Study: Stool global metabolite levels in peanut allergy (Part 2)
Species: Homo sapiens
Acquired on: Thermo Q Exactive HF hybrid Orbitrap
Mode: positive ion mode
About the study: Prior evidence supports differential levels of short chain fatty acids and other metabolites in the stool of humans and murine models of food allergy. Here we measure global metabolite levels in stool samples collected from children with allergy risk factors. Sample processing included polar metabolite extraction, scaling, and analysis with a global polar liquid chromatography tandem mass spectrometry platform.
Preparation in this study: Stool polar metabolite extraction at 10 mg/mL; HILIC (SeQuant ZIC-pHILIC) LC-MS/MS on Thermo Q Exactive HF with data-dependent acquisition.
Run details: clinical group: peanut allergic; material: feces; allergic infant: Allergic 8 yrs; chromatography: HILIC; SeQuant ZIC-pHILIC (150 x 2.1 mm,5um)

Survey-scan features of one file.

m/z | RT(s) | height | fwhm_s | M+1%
149.1005 | 562 | 1.4e5 | 4 | -
345.2224 | 562 | 1.3e5 | 16 | -
231.1334 | 562 | 1.2e5 | 21 | -
356.1327 | 562 | 1.1e5 | 32 | -
202.0708 | 563 | 1.6e5 | 13 | -
116.0834 | 563 | 1.5e5 | 15 | -
90.0920 | 563 | 1.5e5 | 41 | -
272.2317 | 563 | 1.2e5 | 27 | -
285.0841 | 563 | 1.1e5 | 8 | -
474.1615 | 563 | 1.1e5 | 24 | -
288.1172 | 563 | 1.1e5 | 15 | -
218.1141 | 564 | 5.0e5 | 15 | 15
121.0878 | 564 | 3.1e5 | 15 | -
288.1089 | 564 | 3.1e5 | 23 | -
271.1638 | 564 | 2.6e5 | 15 | -
74.0972 | 564 | 2.2e5 | 42 | -
248.1117 | 564 | 2.2e5 | 27 | 14
271.1665 | 564 | 2.1e5 | 20 | -
231.1439 | 564 | 1.7e5 | 16 | -
214.1065 | 564 | 1.2e5 | 23 | -
285.0815 | 564 | 1.2e5 | 15 | -
257.1143 | 564 | 1.2e5 | 25 | -
175.1084 | 564 | 1.1e5 | 8 | -
237.1488 | 564 | 1.1e5 | 9 | -
343.1445 | 564 | 9.9e4 | 45 | -
274.1383 | 564 | 9.9e4 | 21 | -
135.1019 | 565 | 3.4e5 | 12 | -
298.1481 | 565 | 3.2e5 | 23 | -
117.0683 | 565 | 3.0e5 | 15 | -
302.1247 | 565 | 2.0e5 | 17 | -
226.1551 | 565 | 1.2e5 | 11 | -
357.1785 | 565 | 1.1e5 | 15 | -
226.1064 | 565 | 9.4e4 | 9 | -
200.0922 | 566 | 5.5e5 | 11 | -
298.1509 | 566 | 3.6e5 | 17 | -
288.1063 | 566 | 3.6e5 | 21 | -
232.1170 | 566 | 3.4e5 | 24 | -
248.1139 | 566 | 2.6e5 | 26 | 11
452.1739 | 566 | 1.9e5 | 88 | -
202.0716 | 566 | 1.7e5 | 12 | -
281.1145 | 566 | 1.3e5 | 12 | -
281.1121 | 566 | 1.2e5 | 17 | -
272.2344 | 566 | 1.0e5 | 17 | -
228.1232 | 566 | 1.0e5 | 11 | -
112.0873 | 566 | 9.7e4 | 31 | -
201.0877 | 566 | 9.3e4 | 9 | -
301.1391 | 566 | 9.3e4 | 8 | -
203.0913 | 566 | 9.2e4 | 13 | -
232.1188 | 568 | 5.2e5 | 17 | -
122.0601 | 568 | 4.9e5 | 16 | -
122.1087 | 568 | 4.1e5 | 16 | -
159.0961 | 568 | 3.4e5 | 15 | -
230.1126 | 568 | 3.2e5 | 13 | -
230.1397 | 568 | 2.3e5 | 16 | -
173.0561 | 568 | 2.2e5 | 17 | -
204.0983 | 568 | 2.1e5 | 14 | -
284.1113 | 568 | 1.9e5 | 23 | -
115.7742 | 568 | 1.7e5 | 11 | -
116.0256 | 568 | 1.5e5 | 8 | -
300.1093 | 568 | 1.4e5 | 11 | -
394.1690 | 568 | 1.3e5 | 21 | -
231.1348 | 568 | 1.3e5 | 17 | -
211.1055 | 568 | 1.2e5 | 11 | -
121.7649 | 568 | 9.6e4 | 7 | -
273.1067 | 568 | 9.4e4 | 21 | -
286.0911 | 568 | 9.1e4 | 16 | -
292.1036 | 569 | 4.4e5 | 19 | 15
292.1013 | 569 | 4.2e5 | 16 | 16
220.1186 | 569 | 3.2e5 | 34 | -
190.1267 | 569 | 3.1e5 | 18 | -
346.2067 | 569 | 2.5e5 | 14 | -
302.1217 | 569 | 2.2e5 | 18 | -
171.1493 | 569 | 1.6e5 | 15 | -
228.1244 | 569 | 1.1e5 | 7 | -
327.1564 | 569 | 1.0e5 | 17 | -
357.1750 | 569 | 1.0e5 | 41 | -
116.0491 | 571 | 5.1e5 | 7 | -
270.0959 | 571 | 5.1e5 | 31 | 15
123.0407 | 571 | 4.5e5 | 53 | -
230.1143 | 571 | 3.9e5 | 15 | -
230.1378 | 571 | 2.1e5 | 18 | -
180.1021 | 571 | 1.5e5 | 5 | -
300.1063 | 571 | 1.4e5 | 20 | -
335.1620 | 571 | 1.4e5 | 17 | -
202.1441 | 571 | 1.3e5 | 16 | -
123.0445 | 571 | 1.3e5 | 12 | -
160.0609 | 571 | 9.7e4 | 7 | -
145.0988 | 571 | 9.2e4 | 5 | -
196.0608 | 572 | 5.5e5 | 12 | -
210.0765 | 572 | 4.4e5 | 12 | -
368.1532 | 572 | 2.5e5 | 22 | -
259.0919 | 572 | 1.8e5 | 14 | -
157.0976 | 572 | 1.8e5 | 21 | -
184.0610 | 572 | 1.6e5 | 8 | -
346.2104 | 572 | 1.5e5 | 13 | -
144.0661 | 572 | 1.5e5 | 16 | -
434.2226 | 572 | 1.1e5 | 16 | -
244.1541 | 572 | 1.1e5 | 10 | -
188.1033 | 572 | 9.2e4 | 19 | -
355.1490 | 572 | 9.1e4 | 11 | -
278.1221 | 573 | 3.3e5 | 35 | -
222.1343 | 573 | 3.0e5 | 16 | -
234.1345 | 573 | 3.0e5 | 19 | -
121.1016 | 573 | 2.7e5 | 12 | -
305.1327 | 573 | 2.6e5 | 21 | -
156.0659 | 573 | 2.5e5 | 18 | -
191.1057 | 573 | 2.0e5 | 15 | -
211.1068 | 573 | 1.7e5 | 8 | -
269.1484 | 573 | 1.7e5 | 13 | -
119.0495 | 573 | 1.0e5 | 13 | -
206.1027 | 575 | 4.3e5 | 16 | -
236.1134 | 575 | 4.3e5 | 14 | -
267.1192 | 575 | 3.2e5 | 12 | -
267.1212 | 575 | 3.2e5 | 13 | -
305.1356 | 575 | 2.6e5 | 29 | -
228.0874 | 575 | 2.2e5 | 21 | -
203.1398 | 575 | 2.2e5 | 8 | -
368.1570 | 575 | 2.0e5 | 36 | -
209.1174 | 575 | 1.9e5 | 15 | -
252.1089 | 575 | 1.8e5 | 30 | -
174.0852 | 575 | 1.7e5 | 10 | -
238.1278 | 575 | 1.7e5 | 25 | -
335.1582 | 575 | 1.7e5 | 15 | -
330.1177 | 575 | 1.5e5 | 8 | -
181.1227 | 575 | 1.2e5 | 11 | -
259.0933 | 575 | 1.1e5 | 12 | -
225.0869 | 575 | 1.1e5 | 13 | -
234.1456 | 576 | 4.9e5 | 14 | -
177.0874 | 576 | 3.3e5 | 14 | -
259.1276 | 576 | 2.5e5 | 15 | -
258.0867 | 576 | 2.3e5 | 9 | -
310.1511 | 576 | 2.2e5 | 29 | -
180.1026 | 576 | 2.1e5 | 8 | -
228.0856 | 576 | 1.7e5 | 25 | -
145.0999 | 576 | 1.6e5 | 7 | -
269.1508 | 576 | 1.6e5 | 13 | -
143.0819 | 576 | 1.5e5 | 19 | -
439.1402 | 576 | 1.5e5 | 31 | -
85.0290 | 576 | 1.2e5 | 24 | -
255.1327 | 576 | 1.0e5 | 12 | -
243.1335 | 576 | 9.9e4 | 11 | -
234.1438 | 578 | 2.5e5 | 13 | -
256.0069 | 578 | 2.4e5 | 18 | -
143.0708 | 578 | 1.6e5 | 16 | -
208.1170 | 578 | 1.3e5 | 7 | -
205.0821 | 578 | 1.1e5 | 18 | -
201.1127 | 578 | 9.1e4 | 14 | -
288.1906 | 579 | 3.1e5 | 14 | -
259.1297 | 579 | 2.4e5 | 17 | -
310.1479 | 579 | 2.0e5 | 27 | -
260.0754 | 579 | 1.0e5 | 17 | -
439.1450 | 579 | 9.3e4 | 18 | -
125.0428 | 580 | 3.0e5 | 6 | -
258.1073 | 580 | 1.5e5 | 30 | -
248.1252 | 580 | 1.5e5 | 20 | -
241.1168 | 580 | 1.3e5 | 13 | -
219.1224 | 580 | 1.0e5 | 10 | -
266.1246 | 580 | 9.2e4 | 13 | -
236.1839 | 581 | 5.5e5 | 57 | -
277.0903 | 581 | 5.1e5 | 32 | 12
213.0989 | 581 | 4.7e5 | 25 | -
144.9826 | 581 | 4.6e5 | 43 | -
245.1504 | 581 | 3.5e5 | 21 | -
288.1928 | 581 | 3.1e5 | 17 | -
344.1355 | 581 | 2.1e5 | 27 | -
230.1143 | 581 | 2.1e5 | 7 | -
210.1121 | 581 | 2.0e5 | 11 | -
247.0799 | 581 | 1.9e5 | 17 | -
205.0827 | 581 | 1.4e5 | 17 | -
394.1726 | 581 | 1.2e5 | 11 | -
421.1294 | 581 | 1.1e5 | 28 | -
312.1275 | 581 | 9.8e4 | 21 | -
123.0446 | 581 | 9.7e4 | 11 | -
436.1947 | 581 | 9.6e4 | 15 | -
258.0979 | 582 | 5.5e5 | 15 | 13
242.1137 | 582 | 5.3e5 | 13 | 12
258.1438 | 582 | 4.1e5 | 17 | 18
272.1325 | 582 | 3.8e5 | 21 | -
135.1019 | 582 | 3.7e5 | 24 | -
245.1485 | 582 | 3.2e5 | 32 | -
286.1297 | 582 | 3.0e5 | 35 | -
304.1486 | 582 | 2.5e5 | 14 | -
215.1027 | 582 | 2.5e5 | 16 | -
278.1246 | 582 | 2.4e5 | 20 | -
247.1645 | 582 | 2.2e5 | 15 | -
214.0909 | 582 | 2.2e5 | 36 | -
196.0971 | 582 | 1.4e5 | 9 | -
291.1563 | 582 | 1.4e5 | 22 | -
241.1191 | 582 | 1.3e5 | 20 | -
264.1089 | 582 | 1.3e5 | 20 | -
255.1072 | 582 | 1.3e5 | 14 | -
243.1345 | 582 | 1.2e5 | 7 | -
321.1360 | 582 | 1.2e5 | 21 | -
255.1350 | 582 | 1.2e5 | 24 | -
312.1304 | 582 | 1.1e5 | 20 | -
216.0987 | 582 | 1.0e5 | 10 | -
207.0977 | 582 | 1.0e5 | 7 | -
201.0871 | 582 | 9.5e4 | 9 | -
260.0776 | 582 | 9.4e4 | 7 | -
242.1219 | 582 | 9.3e4 | 15 | -
155.0452 | 582 | 9.2e4 | 9 | -
229.1550 | 584 | 3.3e5 | 11 | -
286.1272 | 584 | 2.7e5 | 32 | -
256.0096 | 584 | 2.2e5 | 11 | -
198.0876 | 584 | 2.2e5 | 13 | -
208.1186 | 584 | 1.7e5 | 21 | -
210.1133 | 584 | 1.5e5 | 15 | -
254.1236 | 584 | 1.3e5 | 24 | -
192.1232 | 584 | 1.2e5 | 15 | -
332.1316 | 584 | 1.1e5 | 33 | -
247.0779 | 584 | 1.1e5 | 22 | -
205.0897 | 584 | 1.0e5 | 16 | -
245.1620 | 584 | 1.0e5 | 25 | -
319.0987 | 584 | 1.0e5 | 27 | -
289.1497 | 584 | 9.9e4 | 14 | -
276.1068 | 584 | 9.5e4 | 38 | -
258.1457 | 585 | 3.8e5 | 17 | 19
135.0848 | 585 | 3.5e5 | 9 | -
247.1665 | 585 | 2.6e5 | 13 | -
186.0763 | 585 | 2.3e5 | 25 | -
190.1439 | 585 | 1.3e5 | 14 | -
196.0819 | 586 | 4.9e5 | 9 | -
371.1461 | 586 | 3.4e5 | 17 | 21
371.1430 | 586 | 3.4e5 | 13 | 21
304.1516 | 586 | 2.4e5 | 20 | -
198.0882 | 586 | 1.4e5 | 11 | -
258.1095 | 586 | 1.2e5 | 39 | -
299.1226 | 586 | 9.3e4 | 14 | -
100.0763 | 587 | 3.9e5 | 22 | -
238.0929 | 587 | 2.9e5 | 12 | -
158.0816 | 587 | 1.9e5 | 14 | -
138.0553 | 587 | 1.1e5 | 17 | -
317.0824 | 587 | 1.0e5 | 16 | -
180.0448 | 587 | 1.0e5 | 18 | -
86.0970 | 587 | 1.0e5 | 31 | -
311.1597 | 587 | 9.3e4 | 19 | -
288.2038 | 589 | 5.4e5 | 9 | 16
217.1551 | 589 | 4.4e5 | 7 | -
171.1130 | 589 | 4.2e5 | 35 | -
147.0847 | 589 | 3.4e5 | 24 | -
139.0180 | 589 | 3.3e5 | 20 | -
206.1024 | 589 | 2.7e5 | 10 | -
201.0372 | 589 | 2.2e5 | 13 | -
146.9806 | 589 | 2.1e5 | 70 | -
228.0974 | 589 | 1.8e5 | 27 | -
245.1141 | 589 | 1.6e5 | 23 | -
317.2200 | 589 | 1.5e5 | 11 | -
411.1394 | 589 | 1.2e5 | 12 | -
205.0499 | 589 | 1.1e5 | 8 | -
264.1064 | 589 | 1.1e5 | 21 | -
185.0811 | 589 | 1.1e5 | 17 | -
311.1615 | 589 | 1.0e5 | 8 | -
374.1419 | 589 | 9.9e4 | 11 | -
273.1089 | 589 | 9.7e4 | 22 | -
173.0925 | 590 | 3.2e5 | 27 | -
344.1319 | 590 | 2.5e5 | 26 | -
172.0718 | 590 | 2.4e5 | 10 | -
238.0910 | 590 | 2.3e5 | 16 | -
240.0854 | 590 | 1.6e5 | 12 | -
178.0713 | 590 | 1.5e5 | 16 | -
143.0706 | 590 | 1.5e5 | 12 | -
199.0823 | 590 | 1.4e5 | 10 | -
203.0916 | 590 | 1.4e5 | 9 | -
159.0444 | 590 | 1.4e5 | 12 | -
245.1122 | 590 | 1.3e5 | 19 | -
330.1530 | 590 | 1.2e5 | 12 | -
187.0719 | 590 | 1.0e5 | 11 | -
288.1195 | 590 | 9.1e4 | 13 | -
260.1976 | 591 | 4.9e5 | 24 | 21
238.1295 | 591 | 1.9e5 | 31 | -
202.1073 | 591 | 1.5e5 | 24 | -
317.2167 | 591 | 1.3e5 | 28 | -
97.9919 | 591 | 1.2e5 | 52 | -
168.0654 | 591 | 1.1e5 | 13 | -
346.1122 | 591 | 1.0e5 | 13 | -
162.1492 | 591 | 9.9e4 | 7 | -
260.1957 | 593 | 5.5e5 | 20 | 19
423.1490 | 593 | 4.5e5 | 22 | 25
159.1134 | 593 | 3.0e5 | 7 | -
128.0709 | 593 | 2.4e5 | 15 | -
261.1149 | 593 | 1.9e5 | 13 | -
296.1328 | 593 | 1.7e5 | 21 | -
233.1502 | 593 | 1.3e5 | 16 | -
97.0290 | 593 | 1.3e5 | 19 | -
120.0658 | 593 | 1.2e5 | 15 | -
383.1537 | 593 | 1.2e5 | 23 | -
432.1480 | 593 | 1.2e5 | 13 | -
77.9424 | 593 | 1.1e5 | 9 | -
247.0587 | 593 | 9.9e4 | 10 | -
86.3634 | 593 | 9.8e4 | 7 | -
96.2242 | 593 | 9.8e4 | 9 | -
345.2224 | 593 | 9.6e4 | 11 | -
107.8778 | 593 | 9.5e4 | 9 | -
236.1842 | 594 | 5.1e5 | 48 | -
159.6527 | 594 | 4.9e5 | 14 | -
160.6162 | 594 | 4.0e5 | 16 | -
145.6986 | 594 | 3.4e5 | 14 | -
234.0767 | 594 | 2.9e5 | 33 | -
160.2072 | 594 | 2.9e5 | 18 | -
210.0798 | 594 | 2.5e5 | 17 | -
160.1581 | 594 | 2.5e5 | 7 | -
146.5382 | 594 | 2.4e5 | 6 | -
160.1110 | 594 | 2.4e5 | 17 | -
143.0453 | 594 | 2.2e5 | 13 | -
360.1668 | 594 | 2.2e5 | 13 | -
328.1371 | 594 | 2.2e5 | 18 | -
292.1513 | 594 | 2.0e5 | 25 | -
328.1404 | 594 | 1.8e5 | 15 | -
146.1379 | 594 | 1.7e5 | 14 | -
351.1244 | 594 | 1.6e5 | 14 | -
188.0921 | 594 | 1.4e5 | 19 | -
289.0898 | 594 | 1.4e5 | 19 | -
256.1164 | 594 | 1.3e5 | 39 | -
166.0864 | 594 | 1.2e5 | 29 | -
160.6147 | 596 | 3.3e5 | 16 | -
146.1810 | 596 | 2.6e5 | 13 | -
352.1583 | 596 | 2.5e5 | 9 | -
307.1004 | 596 | 2.1e5 | 7 | -
286.0907 | 596 | 1.8e5 | 23 | -
398.1645 | 596 | 1.2e5 | 20 | -
423.1451 | 597 | 5.2e5 | 33 | -
159.1135 | 597 | 5.2e5 | 7 | -
349.1086 | 597 | 5.1e5 | 30 | 11
349.1121 | 597 | 4.5e5 | 27 | 12
128.0709 | 597 | 4.3e5 | 6 | -
288.1087 | 597 | 3.9e5 | 17 | 14
122.0850 | 597 | 3.1e5 | 8 | -
152.1284 | 597 | 2.7e5 | 41 | -
470.1836 | 597 | 2.6e5 | 11 | -
158.0819 | 597 | 2.4e5 | 9 | -
176.6027 | 597 | 2.4e5 | 11 | -
275.0748 | 597 | 2.2e5 | 61 | -
330.1160 | 597 | 2.2e5 | 6 | -
101.0602 | 597 | 2.0e5 | 17 | -
159.6900 | 597 | 2.0e5 | 14 | -
318.1672 | 597 | 1.8e5 | 20 | -
160.5783 | 597 | 1.6e5 | 17 | -
246.0981 | 597 | 1.5e5 | 37 | -
346.1087 | 597 | 1.5e5 | 19 | -
436.1909 | 597 | 1.4e5 | 22 | -
148.0426 | 599 | 3.3e5 | 11 | -
344.1566 | 599 | 3.2e5 | 41 | -
250.1271 | 599 | 2.9e5 | 20 | -
87.0446 | 599 | 2.9e5 | 11 | -
169.0973 | 599 | 2.7e5 | 47 | -
234.0781 | 599 | 2.6e5 | 30 | -
275.0722 | 599 | 2.2e5 | 66 | -
180.0868 | 599 | 2.1e5 | 27 | -
292.1486 | 599 | 2.1e5 | 17 | -
231.1346 | 599 | 2.1e5 | 24 | -
154.0565 | 599 | 2.0e5 | 8 | -
112.0761 | 599 | 1.9e5 | 17 | -
354.2830 | 599 | 1.8e5 | 9 | -
90.0555 | 599 | 1.7e5 | 27 | -
291.1535 | 599 | 1.6e5 | 27 | -
275.1590 | 599 | 1.5e5 | 8 | -
145.7312 | 599 | 1.4e5 | 14 | -
149.0268 | 599 | 1.4e5 | 7 | -
160.1125 | 600 | 5.3e5 | 11 | -
160.1540 | 600 | 4.0e5 | 14 | -
344.1534 | 600 | 3.1e5 | 45 | -
132.1023 | 600 | 2.8e5 | 22 | -
352.1623 | 600 | 2.7e5 | 16 | -
318.1641 | 600 | 2.6e5 | 17 | -
171.1495 | 600 | 2.3e5 | 30 | -
188.0358 | 600 | 2.1e5 | 8 | -
410.1678 | 600 | 2.0e5 | 20 | -
177.1312 | 600 | 1.6e5 | 19 | -
191.1103 | 602 | 3.6e5 | 11 | -
232.1475 | 602 | 2.7e5 | 15 | -
346.2101 | 602 | 2.1e5 | 14 | -
160.1085 | 602 | 2.1e5 | 13 | -
217.1554 | 602 | 1.8e5 | 13 | -
203.0519 | 602 | 1.5e5 | 11 | -
246.0958 | 602 | 1.5e5 | 21 | -
159.6544 | 602 | 1.4e5 | 8 | -
330.1161 | 602 | 1.4e5 | 18 | -
220.1364 | 602 | 1.4e5 | 7 | -
468.1705 | 602 | 1.3e5 | 23 | -
235.0930 | 602 | 1.2e5 | 8 | -
286.0933 | 602 | 1.2e5 | 14 | -
382.1721 | 603 | 3.9e5 | 23 | -
263.1953 | 603 | 3.7e5 | 27 | -
360.1632 | 603 | 2.7e5 | 17 | -
378.1739 | 603 | 2.5e5 | 40 | -
378.1775 | 603 | 2.1e5 | 37 | -
201.0873 | 603 | 2.1e5 | 12 | -
294.1196 | 603 | 1.8e5 | 28 | -
196.0580 | 603 | 1.7e5 | 14 | -
306.1165 | 603 | 1.5e5 | 53 | -
421.1310 | 603 | 1.4e5 | 15 | -
242.1032 | 603 | 1.2e5 | 7 | -
322.1485 | 603 | 1.2e5 | 44 | -
114.0555 | 603 | 1.1e5 | 14 | -
159.1135 | 604 | 3.0e5 | 7 | -
147.0224 | 604 | 2.8e5 | 14 | -
275.1249 | 604 | 2.6e5 | 17 | -
275.1222 | 604 | 2.5e5 | 17 | -
470.1898 | 604 | 2.4e5 | 26 | -
361.1692 | 604 | 2.3e5 | 15 | -
